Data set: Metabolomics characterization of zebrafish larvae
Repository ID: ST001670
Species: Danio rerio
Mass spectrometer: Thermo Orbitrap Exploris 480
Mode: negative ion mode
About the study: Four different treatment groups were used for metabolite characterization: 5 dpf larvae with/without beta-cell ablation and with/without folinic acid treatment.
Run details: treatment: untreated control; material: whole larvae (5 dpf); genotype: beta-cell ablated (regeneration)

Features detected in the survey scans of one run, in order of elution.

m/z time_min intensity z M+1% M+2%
508.965 9.52 9.0e4 - - -
344.979 9.52 8.2e4 - - -
396.972 9.52 7.3e4 - - -
446.964 9.52 7.3e4 - - -
576.952 9.52 6.4e4 - - -
513.055 9.52 6.4e4 - - -
560.978 9.52 6.1e4 - - -
194.989 9.53 1.9e5 - - -
113.981 9.53 1.5e5 - - -
236.065 9.53 1.3e5 - - -
452.014 9.53 7.1e4 - - -
127.997 9.54 6.5e5 - - -
110.981 9.54 9.8e4 - - -
166.994 9.54 7.8e4 - - -
221.031 9.59 1.5e5 - - -
80.002 9.59 6.7e4 - - -
96.970 9.61 5.1e5 - - -
171.027 9.61 2.3e5 - - -
98.025 9.61 1.8e5 - - -
75.009 9.61 1.7e5 - - -
165.023 9.61 6.3e4 - - -
119.035 9.62 4.6e5 - - -
84.991 9.62 6.2e4 - - -
142.975 9.68 5.9e5 1 5 -
96.970 9.68 5.9e5 - - -
106.041 9.68 1.6e5 - - -
194.947 9.68 9.3e4 - - -
86.025 9.68 6.6e4 - - -
116.929 9.72 6.6e4 - - -
78.959 9.72 6.0e4 - - -
85.004 9.76 4.6e5 1 3 -
119.035 9.77 3.1e5 - - -
112.986 9.77 2.7e5 - - -
121.030 9.77 2.6e5 - - -
94.981 9.78 1.0e5 - - -
96.970 9.79 5.0e5 - - -
116.929 9.86 1.2e5 - - -
93.021 9.88 9.7e4 - - -
124.002 9.91 2.9e5 - - -
142.975 9.91 2.5e5 - - -
